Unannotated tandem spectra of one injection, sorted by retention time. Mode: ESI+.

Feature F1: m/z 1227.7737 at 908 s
1099.662 | 100
952.528 | 60
826.512 | 43
1209.888 | 39
839.572 | 20
713.542 | 13
536.404 | 9
1195.845 | 9
1098.667 | 8
861.630 | 7
692.428 | 6
850.810 | 6
1071.880 | 4
698.592 | 4
551.381 | 4
838.916 | 3
907.568 | 2
1100.552 | 2
864.737 | 2

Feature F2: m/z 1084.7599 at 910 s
661.411 | 100
643.353 | 17
1066.782 | 15
919.685 | 4
675.494 | 3

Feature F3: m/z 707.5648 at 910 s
594.481 | 100
689.641 | 37
576.488 | 21
245.181 | 19
358.265 | 16
463.404 | 14
688.680 | 7
639.312 | 4
227.241 | 4
690.586 | 3
671.645 | 3
679.574 | 3
435.446 | 3
481.359 | 3
595.199 | 2

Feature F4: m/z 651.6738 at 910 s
326.294 | 100
633.507 | 35
609.583 | 12
510.503 | 8
591.551 | 4
615.449 | 4
583.440 | 3
634.537 | 3
595.349 | 3

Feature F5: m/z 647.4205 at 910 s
591.373 | 100
629.482 | 14
535.332 | 10
506.501 | 2
628.641 | 2
605.584 | 2
592.120 | 2

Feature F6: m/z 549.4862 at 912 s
481.317 | 100
531.429 | 48
299.196 | 30
251.175 | 19
425.269 | 12
413.218 | 11
341.195 | 11
530.497 | 7
233.188 | 7
357.210 | 7
493.383 | 7
479.290 | 4
465.406 | 4
149.098 | 4
291.185 | 3
135.046 | 3
307.272 | 3
423.361 | 3
513.622 | 3
503.431 | 3
345.247 | 3
521.448 | 3
409.381 | 3
532.397 | 3
121.120 | 3
285.169 | 2
137.046 | 2
177.142 | 2

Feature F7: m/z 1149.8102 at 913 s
1149.822 | 100
146.836 | 9
263.302 | 6
141.075 | 6
275.981 | 6
252.045 | 6
503.232 | 5

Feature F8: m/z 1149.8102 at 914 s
1131.918 | 100
1103.648 | 25
1132.685 | 23
880.325 | 23
1036.136 | 22
1117.988 | 19
1104.948 | 18
879.296 | 16
1105.966 | 16
725.380 | 15
983.643 | 14
984.930 | 14
1055.869 | 13
1061.730 | 12
1090.043 | 11
1018.716 | 11
743.537 | 11
1062.885 | 11
872.281 | 10
1113.918 | 10
1067.718 | 9
573.365 | 9
1081.719 | 9
424.350 | 8
870.130 | 8
1033.851 | 8
663.287 | 7
748.521 | 7

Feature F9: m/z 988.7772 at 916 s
988.776 | 100
143.070 | 2
111.044 | 1

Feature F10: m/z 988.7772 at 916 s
970.853 | 100
571.403 | 37

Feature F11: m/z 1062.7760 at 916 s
627.416 | 100
609.398 | 39
1044.779 | 37
558.415 | 5
931.804 | 5
591.441 | 4
645.521 | 2
913.749 | 2

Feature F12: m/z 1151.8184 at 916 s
1133.852 | 100
1115.799 | 16
722.540 | 13
873.533 | 12
934.891 | 10
1119.822 | 10
1093.775 | 10
1134.742 | 10
1107.530 | 10
595.551 | 7
1025.130 | 6
1105.961 | 6
596.542 | 6
1045.946 | 6
899.808 | 5
997.506 | 5
1124.268 | 5
621.598 | 4
549.268 | 4
723.740 | 4
1075.725 | 4
1013.898 | 4
842.675 | 4
567.592 | 4
819.531 | 4
790.513 | 4
1109.262 | 4
789.209 | 4

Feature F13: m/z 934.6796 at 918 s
537.484 | 100
916.640 | 16
727.410 | 12
519.484 | 10
917.628 | 9
934.672 | 7
381.118 | 5
538.149 | 4
501.583 | 3
898.777 | 2

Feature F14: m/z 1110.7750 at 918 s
661.408 | 100
1092.816 | 24
643.461 | 23
1052.811 | 20
629.439 | 8
628.451 | 6
627.455 | 4
625.330 | 3
675.501 | 3
1051.748 | 3
662.126 | 2
1074.933 | 2

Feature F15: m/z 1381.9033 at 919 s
1363.987 | 100
1363.094 | 30
1345.962 | 19
1364.893 | 18
1011.827 | 13
1349.994 | 13
1073.272 | 12
1237.726 | 12
1351.005 | 11
611.593 | 11
1123.934 | 11
1322.929 | 10
961.809 | 10
1354.381 | 10
1353.220 | 9
1292.124 | 9
647.151 | 9
831.708 | 9
1079.659 | 8
1270.941 | 8
844.551 | 8
1307.016 | 7
797.393 | 7
1259.935 | 7
703.419 | 7
1315.767 | 7
1295.984 | 7
1188.049 | 7

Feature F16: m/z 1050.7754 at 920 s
627.427 | 100
1032.727 | 24
609.494 | 15
919.860 | 4
628.212 | 3
1014.989 | 3
1033.818 | 2
988.821 | 2
591.371 | 2

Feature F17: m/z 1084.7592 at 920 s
661.469 | 100
675.445 | 95
1066.801 | 60
657.506 | 43
643.440 | 24
1040.854 | 11
919.962 | 7
1049.018 | 6
971.997 | 5
937.750 | 4
679.413 | 3
592.378 | 3
625.416 | 3
693.505 | 3
901.862 | 3
980.606 | 3
1067.595 | 2
982.932 | 2
805.649 | 2
1008.846 | 2
804.792 | 2
397.355 | 2
639.412 | 2
483.403 | 2

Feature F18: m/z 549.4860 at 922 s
481.335 | 100
531.444 | 60
299.208 | 36
251.162 | 21
425.297 | 15
413.224 | 15
530.627 | 12
341.180 | 12
475.460 | 10
237.208 | 10
493.374 | 10
357.201 | 8
480.701 | 8
233.141 | 7
135.092 | 6
465.350 | 5
532.432 | 5
513.429 | 5
137.120 | 5
479.322 | 4
503.433 | 4
293.262 | 4
219.116 | 4
151.121 | 4
149.105 | 4
345.266 | 4
225.190 | 3
123.021 | 3

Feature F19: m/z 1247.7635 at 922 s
1099.626 | 100
952.635 | 75
846.418 | 48
1229.800 | 25
839.442 | 21
951.764 | 10
733.393 | 10
556.342 | 9
861.448 | 8
692.574 | 6
1161.860 | 6
698.528 | 3
551.385 | 3
847.087 | 3
1211.866 | 3
1215.760 | 2
714.459 | 2

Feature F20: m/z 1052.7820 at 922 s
132.101 | 100
133.105 | 17
726.514 | 12
674.268 | 8
849.945 | 8
408.315 | 8
769.152 | 7
230.743 | 7
631.701 | 7
652.252 | 6
580.402 | 6
118.850 | 6
273.733 | 6
803.385 | 6
144.912 | 5
283.856 | 5

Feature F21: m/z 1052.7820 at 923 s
628.458 | 100
629.479 | 87
1034.799 | 84
627.518 | 41
610.446 | 18
1035.655 | 15
611.531 | 10
921.747 | 9
1016.705 | 6
609.498 | 6
840.751 | 5
1020.900 | 4
939.853 | 4
726.641 | 4
1017.868 | 3
1008.926 | 3
774.368 | 3
983.677 | 3
914.687 | 3
1024.625 | 3
776.046 | 2
984.807 | 2
645.544 | 2
970.481 | 2
822.735 | 2
931.660 | 2
593.757 | 2
997.788 | 2

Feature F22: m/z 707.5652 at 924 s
594.488 | 100
689.615 | 25
576.417 | 16
245.126 | 15
358.242 | 10
463.418 | 9
688.772 | 7
593.401 | 5
679.610 | 4
481.436 | 3
227.105 | 3
595.108 | 3
671.474 | 2
690.586 | 2

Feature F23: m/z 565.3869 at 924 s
291.158 | 100
565.382 | 97
305.137 | 90
361.199 | 80
221.080 | 75
425.267 | 74
441.263 | 58
509.325 | 53
293.138 | 52
307.153 | 44
109.101 | 43
497.326 | 43
481.332 | 41
357.205 | 40
203.179 | 39
239.091 | 38
95.085 | 36
289.143 | 35
373.199 | 34
135.116 | 34
147.116 | 33
547.531 | 31
237.221 | 31
123.116 | 31
121.101 | 29
293.284 | 28
363.216 | 28
546.526 | 27

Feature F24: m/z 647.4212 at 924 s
629.586 | 100
591.391 | 91
535.347 | 61
479.255 | 48
628.789 | 22
605.671 | 21
423.225 | 13
480.365 | 9
579.490 | 9
611.527 | 8
536.406 | 8
379.386 | 7
381.396 | 4
592.429 | 4
589.569 | 4
378.273 | 4
612.520 | 3
630.575 | 3
587.523 | 3

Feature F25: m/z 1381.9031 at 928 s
1363.936 | 100
1350.101 | 53
1364.955 | 30
957.743 | 22
833.667 | 19
794.900 | 17
1345.988 | 16
861.392 | 13
1068.108 | 12
996.992 | 12
1283.725 | 12
1274.373 | 11
838.765 | 11
1253.937 | 11
1279.509 | 10
1177.742 | 10
662.470 | 9
1253.212 | 9
1154.108 | 9
1005.701 | 9
1161.793 | 9
407.258 | 9
891.807 | 9
1044.018 | 9
799.673 | 8
685.517 | 8
947.779 | 8
632.248 | 8

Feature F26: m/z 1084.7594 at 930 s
661.407 | 100
643.397 | 40
1066.697 | 24
625.373 | 6
592.421 | 6
675.429 | 4
919.781 | 4
679.485 | 3

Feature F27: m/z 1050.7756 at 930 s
627.450 | 100
1032.790 | 31
609.455 | 21
1033.714 | 7
641.476 | 6
919.678 | 5
628.542 | 5
591.444 | 3
626.450 | 3
1031.852 | 3
854.580 | 3
1014.780 | 3
802.857 | 2
901.830 | 2
867.058 | 2
990.778 | 2
623.433 | 2
869.640 | 2

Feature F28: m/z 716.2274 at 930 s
355.069 | 100
341.017 | 62
237.078 | 61
282.278 | 29
281.050 | 27
359.027 | 22
184.073 | 21
353.340 | 20
662.606 | 19
285.009 | 19
266.998 | 19
300.288 | 18
264.268 | 16
680.617 | 14
223.063 | 13
429.087 | 11
299.061 | 11
698.630 | 10
149.044 | 9
265.251 | 9
207.032 | 7
147.065 | 7
221.083 | 6
225.042 | 6
644.597 | 5
252.268 | 5
371.099 | 5
95.085 | 4

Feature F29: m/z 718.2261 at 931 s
357.067 | 100
355.069 | 72
237.078 | 54
356.069 | 43
343.014 | 40
431.085 | 38
341.017 | 36
164.093 | 31
681.617 | 22
184.073 | 19
361.022 | 17
281.050 | 17
239.076 | 16
429.086 | 16
430.086 | 15
238.079 | 15
342.018 | 14
223.063 | 12
663.621 | 11
371.099 | 11
283.047 | 11
699.637 | 10
359.029 | 10
285.012 | 8
373.097 | 8
360.027 | 7
699.533 | 7
266.999 | 7

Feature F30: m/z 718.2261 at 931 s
669.132 | 100
431.055 | 70
683.076 | 64
699.590 | 57
700.583 | 38
447.072 | 38
429.035 | 33
430.062 | 30
668.333 | 25
681.694 | 21
373.023 | 20
445.093 | 18
653.066 | 18
446.114 | 15
371.050 | 15
357.036 | 14
355.044 | 13
372.061 | 8
521.219 | 8
356.025 | 6
297.057 | 6
667.168 | 5
222.974 | 5
298.974 | 4
562.546 | 4
281.041 | 3
701.513 | 3
298.065 | 3

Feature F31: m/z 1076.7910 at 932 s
627.395 | 100
1058.875 | 28
609.398 | 18
655.392 | 6
1059.749 | 6
945.716 | 6
656.371 | 3
591.588 | 2
1044.848 | 2
445.265 | 2

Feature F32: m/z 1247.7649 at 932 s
1099.586 | 100
952.620 | 72
846.489 | 47
1229.948 | 40
839.428 | 27
733.369 | 14
556.296 | 12
1161.969 | 8
861.641 | 7
1215.911 | 7
951.578 | 5
692.627 | 5
1212.006 | 5
1160.937 | 4
698.332 | 3
1201.843 | 3
1071.898 | 3
714.473 | 3
691.986 | 3
1231.152 | 2
1179.125 | 2
438.308 | 2

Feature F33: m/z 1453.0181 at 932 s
1277.076 | 100
1278.041 | 81

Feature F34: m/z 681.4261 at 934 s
513.239 | 100
569.301 | 56
537.275 | 35
381.383 | 24
591.359 | 23
535.296 | 22
481.213 | 19
639.566 | 15
645.628 | 14
593.338 | 14
647.421 | 13
457.177 | 13
495.268 | 10
625.364 | 9
237.079 | 7
479.232 | 6
439.203 | 6
364.357 | 5
663.493 | 5
469.365 | 4
100.111 | 3
450.431 | 3
621.554 | 2

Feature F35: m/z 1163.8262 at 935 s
1145.853 | 100
1127.960 | 20
1146.905 | 15
1103.844 | 12
1135.057 | 8
662.701 | 8
1106.075 | 8
1095.703 | 8
1131.871 | 7
622.460 | 6
1094.761 | 6
1069.189 | 6
1027.758 | 6
691.827 | 6
1037.892 | 6
875.344 | 6
1061.648 | 5
837.819 | 5
963.622 | 5
950.827 | 5
1120.194 | 5
745.526 | 5
1076.856 | 5
1039.144 | 5
615.491 | 5
753.463 | 5
911.932 | 5
581.338 | 5

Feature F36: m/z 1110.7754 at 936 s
661.370 | 100
643.359 | 52
1092.789 | 28
675.443 | 7
592.469 | 5
945.857 | 3
625.314 | 3
679.445 | 3
657.465 | 2
662.040 | 2

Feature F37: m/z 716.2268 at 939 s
355.069 | 100
184.073 | 99
237.078 | 55
341.017 | 53
281.050 | 30
359.027 | 20
429.088 | 20
266.998 | 17
285.009 | 15
223.063 | 13
299.060 | 9
149.044 | 7
697.621 | 6
207.031 | 5
371.098 | 5
147.065 | 5
221.085 | 5
225.043 | 4
282.280 | 4
679.609 | 4
297.082 | 3
415.029 | 3
177.053 | 3
300.290 | 3
499.569 | 2
612.935 | 2
360.246 | 2
707.515 | 2

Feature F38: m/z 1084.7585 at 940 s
661.397 | 100
643.377 | 42
1066.737 | 27
647.566 | 5
592.423 | 5
625.439 | 3
919.712 | 3
675.464 | 3
662.362 | 2
679.430 | 2

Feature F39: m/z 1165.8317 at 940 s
1165.819 | 100
1147.763 | 47
1129.864 | 8
1112.057 | 4
1148.912 | 3
887.764 | 3
741.524 | 3
1108.006 | 3
1135.907 | 2
902.017 | 2
1130.881 | 2
939.780 | 2
593.387 | 2
843.591 | 2
809.688 | 2
1062.083 | 2
950.024 | 2
693.418 | 2
1062.773 | 2
1105.725 | 2
1140.562 | 2
1125.207 | 2
1003.044 | 1
1047.837 | 1
579.426 | 1
970.024 | 1
829.658 | 1
1097.619 | 1

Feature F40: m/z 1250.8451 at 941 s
1232.874 | 100
1233.836 | 35
827.498 | 17
1218.992 | 17
837.524 | 16
1165.061 | 13
1215.011 | 12
1102.726 | 10
1197.075 | 9
1022.824 | 7
533.482 | 6
1182.840 | 6
1204.962 | 6
934.230 | 5
1084.867 | 5
1164.289 | 5
754.812 | 5
994.694 | 5
1090.114 | 5
1194.766 | 5
838.644 | 5
515.374 | 5
1046.881 | 4
1077.192 | 4
799.674 | 4
806.742 | 4
559.601 | 4
849.568 | 4

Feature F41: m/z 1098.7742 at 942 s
661.410 | 100
1080.834 | 38
689.469 | 31
643.499 | 20
671.557 | 12
675.494 | 8
309.260 | 6
1062.815 | 5
985.772 | 5
1070.762 | 4
662.351 | 3
1066.862 | 3
933.432 | 3
625.367 | 3
620.285 | 3
804.396 | 3
934.035 | 2
967.948 | 2
1081.801 | 2
1030.782 | 2
816.847 | 2
657.490 | 2

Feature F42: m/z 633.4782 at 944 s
615.464 | 100
565.486 | 24
349.305 | 21
331.178 | 15
509.336 | 10
597.610 | 9
577.467 | 8
616.399 | 7
591.558 | 6
547.470 | 5
405.365 | 5

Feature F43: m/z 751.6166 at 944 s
647.632 | 100
709.651 | 49
665.631 | 43
733.658 | 42
629.613 | 21
605.659 | 9
733.030 | 9
691.636 | 4
648.453 | 3
633.597 | 2
436.490 | 2

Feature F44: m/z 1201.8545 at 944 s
1183.871 | 100
1169.979 | 11
1056.667 | 10
1141.771 | 8
1083.615 | 8
1143.888 | 8
1118.102 | 7
907.113 | 6
986.131 | 6
1165.803 | 6
1125.906 | 6
1193.162 | 5
1151.694 | 5
815.553 | 5
736.534 | 5
926.126 | 4
1174.070 | 4
824.753 | 4
1145.686 | 4
1063.856 | 4
1084.812 | 4
1132.539 | 4
719.187 | 4
755.671 | 4
745.505 | 4
1021.752 | 3
741.474 | 3
1060.155 | 3

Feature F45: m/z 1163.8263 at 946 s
1145.784 | 100
1146.823 | 14
1131.890 | 13
1119.878 | 10
1019.229 | 10
794.882 | 9
1118.036 | 9
1085.869 | 9
833.777 | 9
1127.940 | 9
701.606 | 9
1043.393 | 9
927.780 | 8
691.530 | 8
997.665 | 8
640.615 | 7
959.749 | 7
892.861 | 7
1095.191 | 7
1084.108 | 7
1097.652 | 7
427.100 | 7
582.609 | 7
878.049 | 6
867.848 | 6
1032.036 | 6
661.557 | 6
1070.152 | 6

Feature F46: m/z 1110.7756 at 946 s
661.434 | 100
643.381 | 48
1092.785 | 40
675.484 | 6
625.506 | 5
1074.869 | 4
592.454 | 4
945.653 | 4
1052.732 | 4
679.478 | 3
657.531 | 2
1083.039 | 2

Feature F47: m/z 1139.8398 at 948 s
1121.674 | 100
662.403 | 50
644.416 | 49
643.343 | 47
1122.443 | 40
661.734 | 24
1107.835 | 24
861.586 | 17
1093.661 | 17
1103.964 | 15
793.759 | 14
1095.013 | 10
997.638 | 10
1095.876 | 10
563.550 | 10
1112.871 | 8
854.595 | 8
994.875 | 8
1070.657 | 7
1039.830 | 7
626.399 | 7
492.386 | 7
654.207 | 7
1075.838 | 6
736.440 | 6
1077.953 | 6
850.696 | 6
561.375 | 6

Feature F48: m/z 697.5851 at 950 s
648.550 | 100
679.660 | 42
630.555 | 13
250.151 | 11
566.468 | 10
678.771 | 9
680.554 | 9
498.388 | 7
661.550 | 5
592.460 | 4
639.595 | 4
649.218 | 4
346.342 | 3
421.340 | 3
500.454 | 3
292.278 | 3
252.180 | 3
444.452 | 3
430.395 | 3
512.488 | 2
414.226 | 2
339.283 | 2
360.272 | 2
524.468 | 2
472.406 | 2
296.278 | 2
552.608 | 2
344.192 | 2

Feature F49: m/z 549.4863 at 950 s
481.280 | 100
549.493 | 77
531.423 | 49
237.147 | 23
425.244 | 17
239.143 | 14
299.154 | 14
493.311 | 12
423.338 | 11
341.173 | 10
413.154 | 9
313.236 | 7
219.130 | 7
475.448 | 7
357.149 | 5
532.439 | 5
123.128 | 4
479.262 | 4
345.197 | 4
135.039 | 4
530.454 | 4
513.543 | 4
285.208 | 4
409.249 | 4
293.230 | 3
149.065 | 3
137.113 | 3
121.091 | 3

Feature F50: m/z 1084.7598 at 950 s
661.428 | 100
643.415 | 41
1066.870 | 24
633.447 | 7
615.398 | 6
592.450 | 5
625.475 | 4
647.479 | 3
919.647 | 3
662.158 | 3
679.389 | 2
901.756 | 2

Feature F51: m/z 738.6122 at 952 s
720.617 | 100
719.784 | 17
721.715 | 8
702.611 | 6
680.546 | 5
703.580 | 3

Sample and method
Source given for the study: soil microbial community
Instrument: LTQ Orbitrap Velos Pro
Study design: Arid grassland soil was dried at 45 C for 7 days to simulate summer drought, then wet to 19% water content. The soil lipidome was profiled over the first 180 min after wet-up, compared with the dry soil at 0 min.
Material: arid grassland soil
Method: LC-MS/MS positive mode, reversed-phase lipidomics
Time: 90 min after wet-up
Treatment: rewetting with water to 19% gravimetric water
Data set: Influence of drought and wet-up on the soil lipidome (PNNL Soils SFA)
